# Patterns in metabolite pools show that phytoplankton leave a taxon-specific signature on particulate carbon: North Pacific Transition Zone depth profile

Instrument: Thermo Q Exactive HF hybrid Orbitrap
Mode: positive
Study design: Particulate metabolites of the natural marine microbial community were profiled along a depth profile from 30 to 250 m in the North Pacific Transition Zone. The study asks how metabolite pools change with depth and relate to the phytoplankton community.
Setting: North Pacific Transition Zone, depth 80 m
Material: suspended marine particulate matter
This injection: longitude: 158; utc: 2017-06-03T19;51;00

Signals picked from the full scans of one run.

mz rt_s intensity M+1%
127.087 654 1.1e5 -
134.118 654 1.1e5 -
95.546 654 9.3e4 -
170.140 654 8.8e4 -
135.092 654 8.3e4 -
357.511 654 6.6e4 -
442.009 654 5.6e4 -
74.531 654 5.2e4 -
74.033 654 4.5e4 -
329.961 654 4.4e4 -
240.981 654 4.4e4 -
236.987 655 2.3e5 -
234.989 655 1.9e5 -
601.018 655 1.9e5 -
303.903 655 1.8e5 -
301.906 655 1.8e5 -
277.953 655 1.7e5 -
759.030 655 1.6e5 -
602.017 655 1.5e5 -
762.025 655 1.5e5 -
598.022 655 1.3e5 -
325.966 655 1.2e5 -
758.030 655 1.2e5 -
102.034 655 1.1e5 -
260.987 655 1.1e5 -
358.510 655 1.0e5 -
299.909 655 9.9e4 -
100.087 655 9.4e4 -
82.538 655 8.5e4 -
174.004 655 8.5e4 -
315.880 655 7.9e4 -
305.899 655 6.9e4 -
484.976 655 6.6e4 -
128.983 655 6.4e4 -
187.978 655 6.0e4 -
317.877 655 5.9e4 -
760.528 655 5.7e4 -
653.023 655 5.4e4 -
274.960 655 4.6e4 -
89.071 655 4.5e4 -
279.903 655 4.4e4 -
655.021 655 4.1e4 -
130.980 655 4.0e4 -
600.020 656 2.3e5 -
211.984 656 2.0e5 -
293.923 656 1.9e5 24
265.929 656 1.6e5 -
158.981 656 1.5e5 -
360.507 656 1.5e5 -
184.967 656 1.4e5 -
238.984 656 1.4e5 -
200.001 656 1.3e5 -
174.988 656 1.2e5 -
439.013 656 9.9e4 -
267.926 656 9.7e4 -
486.973 656 8.8e4 -
313.883 656 7.2e4 -
272.963 656 7.1e4 -
186.965 656 6.6e4 -
276.957 656 5.4e4 -
757.033 656 5.1e4 -
202.003 656 4.6e4 -
213.981 656 4.2e4 -
387.847 656 3.7e4 -
116.059 656 3.2e4 -
122.547 657 2.4e5 -
182.970 657 1.5e5 -
111.039 657 1.3e5 -
94.544 657 9.3e4 -
441.010 657 7.7e4 -
262.984 657 6.6e4 -
115.958 657 5.3e4 -
104.049 657 4.5e4 -
490.967 657 4.2e4 -
284.047 657 4.0e4 -
103.551 657 3.8e4 -
115.060 658 1.5e5 -
223.954 658 9.8e4 -
523.561 658 4.2e4 -
440.012 659 9.4e4 -
492.016 659 5.0e4 -
415.557 659 4.2e4 -
549.564 659 3.8e4 -
117.055 659 3.6e4 -
599.022 660 1.8e5 -
717.560 660 6.5e4 68
178.041 661 4.2e4 -
821.070 662 1.6e5 -
710.571 662 1.1e5 -
174.995 662 7.2e4 -
524.560 662 7.1e4 -
597.024 662 6.6e4 -
218.964 662 6.4e4 -
323.969 662 5.2e4 -
559.050 662 5.1e4 -
599.521 662 5.0e4 -
420.051 662 4.7e4 -
652.025 662 3.6e4 -
714.565 663 2.5e5 73
71.038 663 1.9e5 -
